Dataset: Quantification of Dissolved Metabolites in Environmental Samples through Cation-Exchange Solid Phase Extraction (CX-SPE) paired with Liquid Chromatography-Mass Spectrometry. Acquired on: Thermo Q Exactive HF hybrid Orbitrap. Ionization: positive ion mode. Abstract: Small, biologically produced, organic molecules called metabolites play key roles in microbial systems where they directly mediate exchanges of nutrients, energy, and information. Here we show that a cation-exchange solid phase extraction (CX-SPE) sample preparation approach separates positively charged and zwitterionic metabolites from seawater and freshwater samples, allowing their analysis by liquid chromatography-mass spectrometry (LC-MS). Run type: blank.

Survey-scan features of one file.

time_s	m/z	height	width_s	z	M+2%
270	152.107	1.6e4	15	-	-
271	223.977	5.3e4	314	-	-
271	85.040	2.1e4	20	-	-
271	135.044	1.8e4	7	-	-
272	355.103	2.6e4	26	-	-
272	246.134	1.7e4	19	-	-
272	105.075	1.7e4	9	-	-
272	392.192	1.7e4	8	-	-
272	141.139	1.6e4	5	-	-
273	226.211	1.9e4	17	-	-
273	108.081	1.9e4	12	-	-
274	213.094	1.1e5	8	-	-
274	167.045	3.0e4	26	-	-
274	136.076	2.5e4	62	-	-
274	149.060	2.2e4	23	-	-
274	181.034	1.9e4	32	-	-
274	216.124	1.9e4	38	-	-
274	188.129	1.7e4	6	-	-
274	194.129	1.6e4	18	-	-
275	244.118	2.0e4	20	-	-
275	255.207	1.7e4	15	-	-
275	183.102	1.5e4	7	-	-
275	406.204	2.4e4	24	-	-
275	184.170	2.0e4	7	-	-
275	105.034	2.0e4	50	-	-
275	141.102	1.6e4	11	-	-
275	416.215	1.5e4	7	-	-
276	164.119	1.8e4	23	-	-
278	94.053	1.8e4	8	-	-
280	590.064	2.9e4	22	-	-
280	316.176	2.2e4	22	-	-
280	352.047	1.7e4	7	-	-
281	229.200	2.7e4	133	-	-
281	244.264	2.1e4	28	-	-
281	189.020	2.1e4	10	-	-
281	135.102	2.0e4	8	-	-
281	464.994	1.8e4	31	-	-
281	277.155	1.7e4	16	-	-
281	182.118	1.5e4	8	-	-
282	211.294	3.0e4	73	-	-
282	212.901	2.7e4	87	-	-
282	281.150	2.4e4	43	-	-
282	344.229	2.1e4	22	-	-
282	177.114	2.0e4	22	-	-
282	180.114	1.8e4	34	-	-
282	453.191	1.8e4	14	-	-
282	232.062	1.5e4	8	-	-
283	383.153	1.1e5	33	1	-
283	302.306	3.8e4	142	-	-
283	132.056	2.0e4	24	-	-
283	184.170	2.0e4	14	-	-
283	151.033	1.9e4	35	-	-
283	158.118	1.7e4	13	-	-
283	220.170	1.7e4	7	-	-
284	126.078	4.1e4	34	-	-
284	153.102	2.8e4	202	-	-
284	163.051	2.8e4	44	-	-
284	131.082	2.6e4	28	-	-
284	178.987	2.5e4	83	-	-
284	370.234	1.8e4	7	-	-
284	416.374	1.7e4	17	-	-
285	117.066	3.9e4	18	-	-
285	93.035	2.8e4	189	-	-
285	216.067	2.1e4	9	-	-
285	152.071	2.1e4	24	-	-
285	430.020	1.8e4	10	-	-
285	197.129	1.5e4	9	-	-
286	157.170	5.0e4	95	-	-
286	410.375	2.1e4	9	-	-
286	67.030	2.0e4	14	-	-
286	663.454	1.9e4	9	-	-
287	410.184	2.5e4	18	-	-
287	416.215	1.8e4	9	-	-
288	258.170	1.8e4	9	-	-
289	91.042	2.1e4	68	-	-
289	536.166	2.1e4	31	-	-
290	257.152	7.5e4	8	-	-
290	96.056	6.6e4	28	-	-
290	120.056	4.6e4	8	-	-
290	158.154	4.0e4	338	-	-
290	172.109	2.9e4	28	-	-
290	140.071	2.6e4	40	-	-
290	86.097	2.6e4	40	-	-
290	161.096	2.3e4	74	-	-
290	145.097	2.3e4	10	-	-
290	268.155	2.1e4	9	-	-
290	328.202	2.0e4	8	-	-
290	82.066	1.8e4	11	-	-
290	251.223	1.7e4	13	-	-
291	134.118	3.5e4	27	-	-
291	106.066	3.1e4	14	-	-
291	104.108	2.4e4	32	-	-
291	224.092	1.5e4	15	-	-
292	234.186	1.9e4	13	-	-
292	256.264	1.6e4	11	-	-
292	156.139	1.5e4	5	-	-
292	148.112	2.9e4	144	-	-
292	258.243	2.6e4	12	-	-
292	185.129	2.1e4	18	-	-
292	78.956	2.0e4	35	-	-
292	121.076	1.7e4	7	-	-
292	182.118	1.7e4	13	-	-
293	96.058	2.5e4	76	-	-
293	144.102	1.9e4	20	-	-
293	163.123	1.8e4	9	-	-
294	366.211	2.5e4	51	-	-
294	149.014	2.1e4	24	-	-
294	315.218	1.8e4	11	-	-
294	250.942	1.7e4	21	-	-
294	115.095	1.7e4	11	-	-
294	235.913	1.6e4	9	-	-
295	273.090	9.6e4	28	-	-
295	126.078	3.4e4	41	-	-
295	475.298	3.1e4	57	-	-
295	140.107	2.5e4	26	-	-
295	163.087	2.4e4	18	-	-
295	210.185	2.0e4	35	-	-
295	300.202	1.6e4	6	-	-
295	215.103	1.6e4	4	-	-
296	175.098	2.8e4	71	-	-
296	251.055	2.4e4	12	-	-
296	452.322	2.1e4	17	-	-
296	152.118	1.7e4	17	-	-
297	217.089	1.8e4	12	-	-
298	288.290	5.2e4	246	-	-
298	339.265	2.5e4	61	-	-
298	144.081	2.4e4	19	-	-
298	226.054	2.2e4	20	-	-
298	216.124	2.2e4	11	-	-
298	416.216	1.9e4	17	-	-
298	105.074	1.8e4	19	-	-
299	308.197	2.4e4	14	-	-
299	277.155	2.4e4	7	-	-
299	304.176	2.2e4	19	-	-
299	416.374	2.1e4	18	-	-
299	114.067	2.0e4	7	-	-
299	244.154	1.8e4	8	-	-
299	100.051	1.8e4	13	-	-
299	406.057	1.7e4	31	-	-
299	152.071	1.5e4	8	-	-
300	164.119	1.7e4	8	-	-
300	141.114	1.6e4	9	-	-
301	137.082	2.1e4	55	-	-
301	158.118	1.8e4	9	-	-
301	113.084	1.7e4	10	-	-
301	204.125	1.5e4	7	-	-
302	167.082	2.0e4	22	-	-
302	388.197	1.9e4	7	-	-
302	167.118	1.8e4	18	-	-
302	275.176	1.7e4	7	-	-
302	422.203	1.6e4	16	-	-
303	313.144	3.3e4	257	-	-
303	484.058	2.8e4	166	-	-
303	226.108	2.7e4	242	-	-
303	407.051	2.5e4	65	-	-
303	358.234	2.4e4	22	-	-
303	105.034	2.2e4	22	-	-
303	247.166	2.1e4	26	-	-
303	461.140	2.0e4	8	-	-
303	212.165	1.9e4	8	-	-
303	167.045	1.9e4	7	-	-
303	242.285	1.8e4	7	-	-
303	370.234	1.7e4	10	-	-
303	385.197	1.6e4	15	-	-
304	492.325	7.1e4	36	-	-
304	98.985	3.9e4	179	-	-
304	331.202	3.4e4	265	-	-
304	540.536	2.9e4	26	-	-
304	255.207	1.9e4	8	-	-
304	82.053	1.7e4	7	-	-
305	404.079	7.2e4	11	-	-
305	401.248	4.2e4	268	-	-
305	97.042	4.0e4	16	-	-
305	141.047	3.0e4	19	-	-
305	150.113	2.4e4	18	-	-
305	591.404	2.1e4	15	-	-
305	198.149	2.1e4	8	-	-
305	132.041	1.9e4	8	-	-
305	370.187	1.9e4	46	-	-
305	173.093	1.8e4	6	-	-
305	286.202	1.7e4	18	-	-
305	635.687	1.5e4	10	-	-
305	336.326	4.8e4	51	-	-
305	680.481	2.7e4	111	-	-
305	663.455	2.1e4	27	-	-
305	297.192	2.1e4	17	-	-
305	251.985	1.9e4	8	-	-
305	126.055	1.8e4	7	-	-
305	256.264	1.6e4	7	-	-
306	151.033	2.1e4	9	-	-
307	105.045	1.1e5	8	-	-
307	118.117	4.1e4	20	-	-
307	424.599	3.0e4	18	-	-
307	590.064	2.4e4	7	-	-
307	329.171	1.9e4	11	-	-
307	182.191	1.9e4	6	-	-
307	106.066	1.8e4	9	-	-
307	362.901	1.5e4	6	-	-
308	344.229	2.0e4	14	-	-
308	321.051	1.9e4	14	-	-
